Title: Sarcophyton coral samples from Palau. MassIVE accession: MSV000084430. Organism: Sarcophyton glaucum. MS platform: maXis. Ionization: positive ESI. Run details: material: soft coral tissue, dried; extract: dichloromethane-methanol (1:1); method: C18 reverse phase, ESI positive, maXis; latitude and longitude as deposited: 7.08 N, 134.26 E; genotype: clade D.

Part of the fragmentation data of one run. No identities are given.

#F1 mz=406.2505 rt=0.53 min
- 406.2504, 100.0
- 161.0695, 50.4
- 404.2376, 49.7
- 179.0450, 35.4
- 145.0752, 30.5
- 109.0325, 29.7
- 361.2278, 28.1
- 360.2151, 27.7
- 119.0553, 26.0
- 211.0905, 23.5
- 388.2451, 22.5
- 159.0933, 22.4
- 404.1970, 22.4
- 389.1811, 21.6
- 121.0360, 21.3
- 175.0877, 21.2
- 404.2706, 21.1
- 95.0510, 21.0
- 387.1668, 20.9
- 145.0399, 20.7
- 93.0343, 20.6
- 137.0300, 20.3
- 107.0523, 19.1
- 123.0509, 18.8
- 187.0896, 18.6
- 105.0367, 18.3
- 331.1422, 18.2
- 329.1645, 18.1
- 403.1644, 18.0
- 99.0089, 17.9
- 155.0562, 17.8
- 165.0675, 17.8
- 171.0909, 17.7
- 162.0737, 17.4
- 327.1846, 17.4
- 133.0703, 17.3

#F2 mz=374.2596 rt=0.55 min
- 374.2600, 100.0
- 356.2468, 16.0
- 131.0556, 11.5
- 119.0541, 11.3
- 145.0751, 11.1
- 133.0716, 10.5
- 311.1878, 10.2
- 105.0378, 9.6
- 159.0553, 9.6
- 93.0352, 8.5
- 173.0721, 8.4
- 163.0495, 8.3
- 147.0551, 8.1
- 107.0530, 8.1
- 153.0655, 7.7
- 177.0689, 7.7
- 95.0522, 7.1
- 185.1118, 6.7
- 121.0325, 6.7
- 191.0815, 6.7
- 189.0664, 6.6
- 359.1719, 6.4
- 143.0583, 6.4
- 147.0898, 6.4
- 175.0524, 6.4
- 187.0872, 6.2
- 121.0696, 6.0
- 329.2015, 6.0
- 91.0202, 5.9
- 169.0762, 5.5
- 185.0739, 5.5
- 201.1068, 5.3
- 213.1068, 5.3
- 227.1251, 5.3
- 176.0913, 5.1
- 249.1277, 5.1

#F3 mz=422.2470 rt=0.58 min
- 389.1849, 100.0
- 376.2375, 82.3
- 422.2436, 46.9
- 388.2394, 45.9
- 390.1888, 28.7
- 119.0536, 25.4
- 358.2255, 23.3
- 163.0495, 22.1
- 161.0700, 20.8
- 167.0455, 20.2
- 361.1913, 20.1
- 123.0496, 18.0
- 147.0539, 16.7
- 377.2409, 15.7
- 203.0855, 13.8
- 129.0422, 13.4
- 149.0669, 13.4
- 343.1753, 13.3
- 315.1421, 13.1
- 420.2234, 13.1
- 403.1622, 12.9
- 205.0694, 12.7
- 389.2454, 12.7
- 187.0521, 12.1
- 317.1298, 12.1
- 331.1363, 12.0
- 135.0517, 11.9
- 247.1126, 11.9
- 157.0736, 11.5
- 420.2682, 11.3
- 105.0378, 11.2
- 191.0818, 11.2
- 219.0435, 10.5
- 151.0500, 10.3
- 143.0585, 10.1
- 327.1828, 9.8

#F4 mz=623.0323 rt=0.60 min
- 623.0322, 100.0
- 540.0036, 89.7
- 477.9850, 33.4
- 558.0157, 25.5
- 475.9892, 18.6
- 393.9621, 18.6
- 455.9814, 16.7
- 413.9689, 11.7
- 331.9438, 10.9
- 415.9642, 10.8
- 541.0060, 10.0
- 351.9498, 8.0
- 457.9784, 6.1
- 289.9301, 5.6
- 290.9141, 4.0
- 353.9459, 3.8
- 125.9621, 3.8

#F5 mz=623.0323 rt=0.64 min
- 623.0312, 100.0
- 540.0031, 92.6
- 477.9847, 30.6
- 558.0157, 25.7
- 393.9617, 18.0
- 475.9890, 17.1
- 455.9835, 16.6
- 413.9699, 11.5
- 541.0060, 10.1
- 331.9421, 10.0
- 415.9650, 9.2
- 457.9784, 5.9
- 351.9510, 5.6
- 289.9312, 5.4
- 353.9472, 4.5
- 395.9579, 4.4
- 478.9820, 3.9

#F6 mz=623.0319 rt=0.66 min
- 623.0316, 100.0
- 540.0035, 79.8
- 477.9847, 31.9
- 558.0143, 28.0
- 455.9810, 19.3
- 393.9622, 18.3
- 475.9883, 17.7
- 413.9702, 11.0
- 331.9427, 10.8
- 415.9657, 10.3
- 541.0078, 10.0
- 289.9294, 8.0
- 351.9509, 7.1
- 353.9453, 4.8
- 269.9222, 4.5
- 457.9790, 4.5
- 373.9563, 3.9
- 478.9796, 3.7

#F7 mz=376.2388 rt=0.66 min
- 376.2386, 100.0
- 157.0759, 33.0
- 105.0367, 31.2
- 143.0573, 29.8
- 183.0937, 26.4
- 145.0743, 25.3
- 119.0536, 24.7
- 159.0543, 22.6
- 211.0902, 22.3
- 131.0560, 21.8
- 255.1218, 21.8
- 209.1103, 21.5
- 161.0705, 21.5
- 135.0528, 20.7
- 169.0758, 19.6
- 173.0699, 19.0
- 163.0500, 18.9
- 289.1277, 18.4
- 147.0536, 18.1
- 358.2252, 17.7
- 197.1112, 17.4
- 175.0506, 17.1
- 227.1242, 16.7
- 215.0865, 16.0
- 93.0348, 15.8
- 107.0527, 15.6
- 175.0869, 15.4
- 185.0743, 14.9
- 211.1292, 14.1
- 123.0507, 13.7
- 171.0917, 13.7
- 109.0686, 13.5
- 199.0888, 13.4
- 229.1050, 13.4
- 133.0720, 13.3
- 167.0588, 13.3

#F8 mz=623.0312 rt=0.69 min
- 623.0315, 100.0
- 540.0040, 86.7
- 477.9852, 31.9
- 558.0138, 28.2
- 393.9618, 20.8
- 475.9895, 18.9
- 455.9821, 15.6
- 413.9697, 13.3
- 415.9644, 12.0
- 331.9421, 11.5
- 541.0061, 9.5
- 351.9494, 6.4
- 457.9798, 5.6
- 373.9523, 4.6
- 289.9282, 4.6
- 329.9460, 4.2
- 290.9145, 4.0
- 287.9337, 3.8
- 291.9245, 3.8
- 395.9590, 3.7

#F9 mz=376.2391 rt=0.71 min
- 376.2391, 100.0
- 119.0552, 25.4
- 133.0731, 23.9
- 358.2281, 21.9
- 107.0533, 20.1
- 131.0562, 19.6
- 105.0376, 18.9
- 209.1114, 18.9
- 145.0741, 16.9
- 93.0359, 16.6
- 159.0912, 16.3
- 183.0932, 16.2
- 169.0767, 15.8
- 157.0742, 15.4
- 121.0707, 15.0
- 173.0739, 14.9
- 143.0583, 13.5
- 147.0533, 13.4
- 159.0544, 12.6
- 225.1088, 12.5
- 203.0862, 12.4
- 187.0511, 12.3
- 155.0592, 12.2
- 175.0510, 12.2
- 171.0923, 11.7
- 151.0861, 11.7
- 123.0505, 10.9
- 189.0692, 10.8
- 185.0749, 10.8
- 317.1242, 10.7
- 295.1548, 10.6
- 267.1579, 10.4
- 227.1243, 10.4
- 177.0667, 10.2
- 161.0709, 10.1
- 163.0866, 10.0

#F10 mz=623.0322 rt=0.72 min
- 623.0316, 100.0
- 540.0032, 80.2
- 477.9849, 28.5
- 558.0139, 27.4
- 475.9871, 17.1
- 393.9630, 15.0
- 455.9818, 12.6
- 413.9685, 12.0
- 415.9664, 10.8
- 541.0058, 9.6
- 331.9409, 8.1
- 351.9502, 6.0
- 457.9752, 5.6
- 289.9286, 4.7
- 353.9443, 3.9

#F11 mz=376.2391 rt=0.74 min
- 376.2387, 100.0
- 107.0528, 45.4
- 374.1858, 38.9
- 147.0543, 36.1
- 157.0755, 35.3
- 105.0378, 33.7
- 131.0573, 29.6
- 169.0762, 29.2
- 109.0323, 27.9
- 135.0522, 27.7
- 145.0744, 26.7
- 133.0717, 26.3
- 275.1098, 26.2
- 91.0189, 25.8
- 119.0555, 25.3
- 189.0700, 25.1
- 183.0929, 24.3
- 95.0510, 23.2
- 159.0904, 22.5
- 173.0717, 20.4
- 149.0318, 19.8
- 317.1220, 19.7
- 143.0593, 19.6
- 175.0515, 19.5
- 161.0695, 19.2
- 225.1447, 19.2
- 211.0900, 19.1
- 187.0884, 19.0
- 155.0576, 18.6
- 93.0356, 18.3
- 151.0498, 18.1
- 195.0934, 18.1
- 255.1211, 17.6
- 121.0715, 17.4
- 123.0514, 17.1
- 109.0691, 17.0

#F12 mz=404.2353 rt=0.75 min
- 208.1499, 100.0
- 124.0819, 85.5
- 404.2329, 73.7
- 359.1969, 73.5
- 373.1497, 56.1
- 98.0263, 47.9
- 359.2361, 39.1
- 387.2319, 36.7
- 147.0522, 35.8
- 359.1437, 35.8
- 369.1570, 33.6
- 149.0703, 32.9
- 133.0712, 29.4
- 183.0928, 29.0
- 360.2169, 28.5
- 119.0574, 26.6
- 169.0794, 25.6
- 371.1734, 24.6
- 145.0732, 24.1
- 161.0700, 24.1
- 163.0501, 22.1
- 177.0685, 21.8
- 171.0903, 21.6
- 189.0670, 21.6
- 388.2335, 21.6
- 387.1702, 21.2
- 163.0833, 20.5
- 143.0578, 20.3
- 191.0797, 20.3
- 356.2162, 20.3
- 371.1447, 19.6
- 157.0750, 19.1
- 205.0614, 18.7
- 107.0522, 18.5
- 105.0366, 18.4
- 125.0856, 18.4

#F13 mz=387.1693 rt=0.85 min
- 387.1683, 100.0
- 341.1230, 47.3
- 343.1432, 44.3
- 341.1632, 34.8
- 299.1476, 22.7
- 371.1749, 22.5
- 357.1548, 21.3
- 355.1378, 20.4
- 287.1125, 17.3
- 359.1773, 16.9
- 331.1346, 16.4
- 147.0546, 16.4
- 135.0490, 16.2
- 385.1566, 14.5
- 258.0653, 13.8
- 385.2228, 12.5
- 189.0335, 12.0
- 301.1267, 12.0
- 329.1234, 12.0
- 353.1592, 11.0
- 123.0532, 10.9
- 79.0165, 10.3
- 273.0992, 9.8
- 283.1184, 9.6
- 313.1314, 9.2
- 145.0712, 9.1
- 201.1055, 8.8
- 175.0518, 8.5
- 169.0770, 8.5
- 342.1301, 8.5
- 369.1555, 8.5
- 205.0657, 8.4
- 327.1428, 8.4
- 175.0874, 8.3
- 197.0250, 8.0
- 129.0407, 7.7

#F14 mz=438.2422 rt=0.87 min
- 276.1444, 100.0
- 360.2067, 23.9
- 277.1494, 22.9
- 207.1040, 20.1
- 358.2275, 14.7
- 346.2262, 9.9
- 361.2058, 9.7
- 192.0799, 9.6
- 359.2275, 7.0
- 392.2313, 6.8
- 436.1957, 6.5
- 374.2236, 6.3
- 189.0669, 5.9
- 206.0952, 5.7
- 84.0447, 5.6
- 436.2667, 5.1
- 169.0770, 4.8
- 375.2238, 4.5
- 131.0574, 4.4
- 163.0476, 4.2
- 151.0490, 4.2

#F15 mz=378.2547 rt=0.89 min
- 139.0472, 100.0
- 339.1829, 54.0
- 145.0731, 52.7
- 147.0541, 52.3
- 133.0722, 48.2
- 175.0872, 43.3
- 161.0703, 43.2
- 376.2007, 41.8
- 135.0506, 39.7
- 107.0521, 37.9
- 111.0127, 36.4
- 119.0549, 34.3
- 157.0772, 33.0
- 149.0686, 32.3
- 165.0645, 30.8
- 131.0563, 30.4
- 163.0508, 30.2
- 123.0492, 29.6
- 105.0369, 27.9
- 167.0463, 26.2
- 173.0728, 26.0
- 121.0357, 25.2
- 137.0298, 24.6
- 147.0887, 24.6
- 211.0930, 24.4
- 97.0316, 24.3
- 177.0660, 24.0
- 109.0322, 23.8
- 159.0910, 23.7
- 185.0725, 23.7
- 159.0556, 23.4
- 91.0198, 22.5
- 376.2334, 22.5
- 169.0760, 22.4
- 93.0356, 22.2
- 171.0562, 21.2

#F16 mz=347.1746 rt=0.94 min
- 105.0368, 100.0
- 119.0542, 95.8
- 145.0732, 92.2
- 143.0585, 91.9
- 147.0529, 82.0
- 135.0519, 80.9
- 133.0723, 77.7
- 131.0568, 73.0
- 157.0744, 70.3
- 161.0705, 69.5
- 163.0508, 67.7
- 159.0546, 64.5
- 177.0676, 64.3
- 137.0673, 63.3
- 107.0540, 59.8
- 173.0719, 58.5
- 189.0683, 57.9
- 165.0644, 56.7
- 175.0519, 52.7
- 149.0686, 52.6
- 95.0151, 51.5
- 121.0344, 49.2
- 91.0192, 49.0
- 121.0696, 46.9
- 171.0932, 46.7
- 155.0597, 46.2
- 183.0943, 46.1
- 175.0878, 45.2
- 191.0836, 40.8
- 123.0497, 39.6
- 137.0315, 38.0
- 159.0918, 36.2
- 169.0772, 35.0
- 185.0735, 34.8
- 187.0879, 32.9
- 93.0361, 32.6

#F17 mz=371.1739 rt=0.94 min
- 371.1743, 100.0
- 157.0752, 12.1
- 161.0685, 10.4
- 107.0555, 8.8
- 369.1604, 6.7
- 123.0500, 6.5
- 165.0640, 6.2
- 151.0491, 6.1
- 355.1974, 5.9
- 163.0495, 5.9
- 105.0377, 5.8
- 159.0532, 5.8
- 161.1059, 5.7
- 313.1301, 5.4
- 135.0520, 5.3
- 353.1656, 5.2
- 175.0871, 5.2
- 147.0902, 4.8
- 177.0676, 4.8
- 131.0561, 4.4
- 145.0751, 4.3
- 139.0494, 4.3
- 297.9749, 4.2
- 111.0482, 4.0
- 148.0887, 3.8
- 95.0146, 3.8
- 369.2246, 3.7
- 133.0379, 3.6
- 183.0968, 3.5
- 173.1089, 3.3
- 185.0710, 3.0
- 203.0820, 3.0
- 169.0754, 3.0
- 339.1806, 3.0

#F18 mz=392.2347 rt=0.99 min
- 332.2105, 100.0
- 392.2340, 90.8
- 360.2064, 64.4
- 314.1758, 63.0
- 162.0420, 44.8
- 236.1102, 39.1
- 163.0487, 38.6
- 266.1208, 35.3
- 203.0835, 34.0
- 107.0529, 32.8
- 105.0380, 31.2
- 390.1852, 30.5
- 318.1932, 29.1
- 151.0824, 27.0
- 161.0343, 26.9
- 178.0406, 26.8
- 135.0525, 26.3
- 189.0686, 25.8
- 119.0543, 25.7
- 208.0749, 25.7
- 222.0954, 25.5
- 164.0202, 23.4
- 191.0477, 23.3
- 177.0672, 22.9
- 149.0681, 22.8
- 180.0778, 22.3
- 163.0127, 22.2
- 389.1802, 22.0
- 93.0361, 21.4
- 165.0290, 21.2
- 145.0366, 21.0
- 187.0895, 20.8
- 361.2106, 20.8
- 161.0697, 20.8
- 174.0778, 19.2
- 171.0922, 18.9

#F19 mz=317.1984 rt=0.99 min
- 157.0760, 100.0
- 119.0548, 99.6
- 105.0373, 96.8
- 133.0728, 92.7
- 131.0560, 86.2
- 159.0913, 81.6
- 145.0740, 68.4
- 171.0923, 66.7
- 107.0535, 64.2
- 121.0716, 55.4
- 185.1097, 54.7
- 143.0582, 53.5
- 147.0898, 51.0
- 173.1076, 50.8
- 175.0867, 49.7
- 169.0758, 46.8
- 149.0693, 46.7
- 135.0515, 46.6
- 123.0512, 44.8
- 135.0877, 44.1
- 81.0334, 43.6
- 129.0411, 42.1
- 161.0707, 41.9
- 147.0532, 40.3
- 173.0728, 38.3
- 197.1102, 37.6
- 91.0204, 36.9
- 183.0937, 36.6
- 109.0696, 34.4
- 165.0665, 33.1
- 93.0357, 32.7
- 95.0511, 32.3
- 199.1257, 31.6
- 187.0889, 31.4
- 161.1065, 29.0
- 142.0523, 28.9

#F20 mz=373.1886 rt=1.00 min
- 373.1888, 100.0
- 371.1740, 44.9
- 161.0721, 8.6
- 357.1590, 7.1
- 145.0728, 7.0
- 317.1603, 7.0
- 327.1403, 6.8
- 147.0533, 6.7
- 133.0718, 6.4
- 117.0397, 5.9
- 131.0564, 5.9
- 157.0721, 5.7
- 144.0628, 5.3
- 81.0323, 4.8
- 143.0589, 4.6
- 151.0476, 4.6
- 203.0443, 4.6
- 331.9395, 4.5
- 315.1128, 4.4
- 183.0934, 4.4
- 273.1319, 4.3
- 119.0573, 4.3
- 135.0882, 4.3
- 93.0352, 4.1
- 105.0358, 4.1
- 115.0251, 4.0
- 311.9305, 4.0
- 213.1073, 3.9
- 121.0334, 3.9
- 317.1229, 3.8
- 107.0520, 3.7
- 209.0767, 3.7
- 95.0530, 3.6
- 161.0344, 3.6
- 205.1069, 3.6
- 147.0898, 3.6

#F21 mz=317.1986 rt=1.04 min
- 133.0721, 100.0
- 157.0753, 83.7
- 119.0545, 68.8
- 105.0374, 68.0
- 161.0703, 65.8
- 171.0924, 60.9
- 121.0707, 55.6
- 159.0918, 53.9
- 131.0576, 53.6
- 145.0742, 53.5
- 147.0895, 50.9
- 107.0527, 49.9
- 149.0701, 40.3
- 135.0873, 38.7
- 143.0587, 38.1
- 185.1088, 37.7
- 135.0506, 35.5
- 183.0935, 35.5
- 95.0520, 34.4
- 173.0713, 33.4
- 173.1086, 32.9
- 175.0870, 31.4
- 91.0193, 30.4
- 189.1044, 30.3
- 182.0851, 29.8
- 147.0534, 27.5
- 177.0658, 27.4
- 93.0362, 27.2
- 197.1096, 25.7
- 223.1291, 25.4
- 158.0802, 23.7
- 211.0893, 23.5
- 81.0342, 23.4
- 299.1843, 22.4
- 155.0581, 22.1
- 161.1065, 21.7

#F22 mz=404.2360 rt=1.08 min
- 358.2274, 100.0
- 359.2294, 18.7
- 105.0355, 6.8
- 301.1634, 6.0
- 192.0794, 5.9
- 157.0730, 5.3
- 143.0581, 5.0
- 145.0743, 5.0
- 360.2328, 4.6
- 161.0715, 4.5
- 133.0703, 4.1
- 387.1671, 4.0

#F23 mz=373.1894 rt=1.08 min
- 373.1889, 100.0
- 371.1741, 44.8
- 155.0594, 8.0
- 329.1650, 7.6
- 357.1953, 7.1
- 203.0878, 6.6
- 151.0493, 6.5
- 161.0696, 6.4
- 93.0388, 6.3
- 157.0748, 6.1
- 130.9728, 5.9
- 331.1720, 5.9
- 95.0518, 5.8
- 131.0560, 5.7
- 177.0666, 5.7
- 163.0504, 5.4
- 183.0909, 5.4
- 211.1289, 5.3
- 215.0846, 5.3
- 107.0514, 5.2
- 206.9860, 5.2
- 207.1002, 5.0
- 149.0699, 4.9
- 255.1204, 4.9
- 97.0361, 4.8
- 247.0484, 4.8
- 165.0652, 4.7
- 243.1124, 4.7
- 191.0830, 4.6
- 95.0161, 4.6
- 285.1396, 4.6
- 173.0772, 4.5
- 341.1656, 4.5
- 143.0554, 4.4
- 169.0767, 4.4

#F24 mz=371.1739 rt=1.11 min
- 371.1758, 100.0
- 369.1590, 21.8
- 161.0730, 15.1
- 131.0590, 14.0
- 107.0539, 13.6
- 145.0753, 12.6
- 109.0672, 12.3
- 121.0693, 12.3
- 157.0700, 11.6
- 168.0711, 11.6
- 123.0495, 11.1
- 83.0136, 10.5
- 169.0610, 10.2
- 311.1509, 10.2
- 254.9061, 10.0
- 119.0542, 9.2
- 135.0848, 9.0
- 173.0722, 9.0
- 195.0636, 9.0
- 105.0398, 8.7
- 155.0517, 8.6
- 167.0493, 8.5
- 143.0621, 8.4
- 163.0488, 8.3
- 195.0977, 8.2
- 185.0721, 8.1
- 203.0615, 7.9
- 311.9255, 7.7
- 276.9704, 7.5
- 167.0813, 7.4
- 137.0669, 7.2
- 286.9136, 7.2

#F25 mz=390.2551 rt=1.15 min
- 390.2560, 100.0
- 177.0672, 37.2
- 343.1358, 32.7
- 388.1716, 31.6
- 357.1577, 27.5
- 165.0635, 23.2
- 119.0540, 22.6
- 93.0350, 22.0
- 163.0496, 21.0
- 95.0528, 18.9
- 371.1718, 18.9
- 105.0369, 18.3
- 133.0736, 18.3
- 331.1805, 18.0
- 157.0742, 17.0
- 317.1588, 16.4
- 159.0550, 15.8
- 159.0891, 15.4
- 173.0709, 15.4
- 149.0678, 14.3
- 109.0689, 14.2
- 225.1048, 14.2
- 135.0521, 14.1
- 195.0929, 13.8
- 175.0505, 13.7
- 171.0912, 13.5
- 185.0733, 13.5
- 137.0691, 13.3
- 187.0925, 13.1
- 163.0862, 12.9
- 359.1684, 12.6
- 58.0239, 12.5
- 147.0893, 12.3
- 145.0731, 12.2
- 133.0374, 11.7
- 387.1723, 11.6

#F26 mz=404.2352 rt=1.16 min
- 358.2270, 100.0
- 359.2307, 18.0
- 234.1309, 5.5
- 105.0366, 5.1
- 145.0735, 4.8
- 207.1046, 4.0

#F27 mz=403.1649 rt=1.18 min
- 358.2274, 100.0
- 403.1621, 30.5
- 369.1552, 29.4
- 357.1213, 22.3
- 359.2288, 20.4
- 119.0573, 11.6
- 401.1850, 11.4
- 145.0736, 11.1
- 207.1026, 10.2
- 205.0895, 9.8
- 373.1913, 9.8
- 301.1608, 9.4
- 257.0617, 9.0
- 401.1421, 8.6
- 346.2283, 8.3
- 329.1254, 8.2
- 93.0351, 7.7
- 149.0311, 7.7
- 175.0493, 7.7
- 359.1797, 7.7
- 371.1408, 7.5
- 105.0364, 7.1
- 161.0708, 7.1
- 332.2083, 6.6
- 373.2507, 6.5
- 165.0674, 6.4
- 341.1365, 5.9
- 360.2388, 5.8
- 151.0467, 5.7
- 149.0693, 5.6
- 70.0267, 5.5
- 129.0393, 5.4
- 387.1673, 5.4
- 192.0751, 5.3
- 370.1589, 5.3
- 313.1270, 5.2

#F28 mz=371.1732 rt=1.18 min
- 371.1709, 100.0
- 369.1561, 36.1
- 355.1749, 12.8
- 177.0646, 11.7
- 157.0746, 11.4
- 105.0379, 11.2
- 121.0694, 10.1
- 149.0727, 9.5
- 369.1923, 9.4
- 133.0354, 9.3
- 108.0566, 9.1
- 117.0393, 9.0
- 199.0885, 8.9
- 147.0582, 8.8
- 175.0833, 8.8
- 194.0836, 8.6
- 327.1101, 8.4
- 133.0729, 7.6
- 173.0720, 7.6
- 357.1587, 7.6
- 151.0466, 7.4
- 161.0699, 7.4
- 125.0636, 7.3
- 129.0394, 7.3
- 369.2334, 7.3
- 291.1040, 7.1
- 326.1737, 7.1
- 333.1548, 7.1
- 107.0550, 6.9
- 318.9856, 6.9
- 353.1562, 6.9

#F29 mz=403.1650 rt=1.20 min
- 369.1574, 100.0
- 358.2260, 25.2
- 370.1616, 22.8
- 403.1686, 20.4
- 329.1245, 10.0
- 401.1913, 8.8
- 257.0586, 8.2
- 315.1457, 7.0
- 357.1562, 6.2
- 401.1525, 5.9
- 359.2263, 5.7
- 371.1779, 5.6
- 301.1608, 5.5
- 135.0515, 5.4
- 373.1510, 5.3
- 187.0501, 5.1
- 161.0698, 5.1
- 105.0355, 5.1
- 345.1552, 4.9
- 163.0504, 4.9
- 387.1718, 4.8
- 115.9290, 4.8
- 121.0710, 4.8
- 133.0723, 4.7
- 171.0546, 4.7
- 203.0859, 4.6
- 359.1786, 4.4
- 346.2262, 4.4
- 315.1093, 4.4
- 119.0557, 4.3
- 313.1704, 4.1
- 93.0351, 4.0

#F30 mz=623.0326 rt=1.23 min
- 623.0318, 100.0
- 540.0031, 87.5
- 477.9844, 33.4
- 558.0156, 24.1
- 475.9898, 20.0
- 393.9621, 15.7
- 455.9829, 14.4
- 415.9666, 11.4
- 331.9417, 10.8
- 413.9692, 10.4
- 541.0045, 9.0
- 351.9498, 6.6
- 289.9293, 5.4
- 457.9767, 4.9
- 478.9822, 4.3
- 269.9210, 4.1
- 329.9454, 3.9
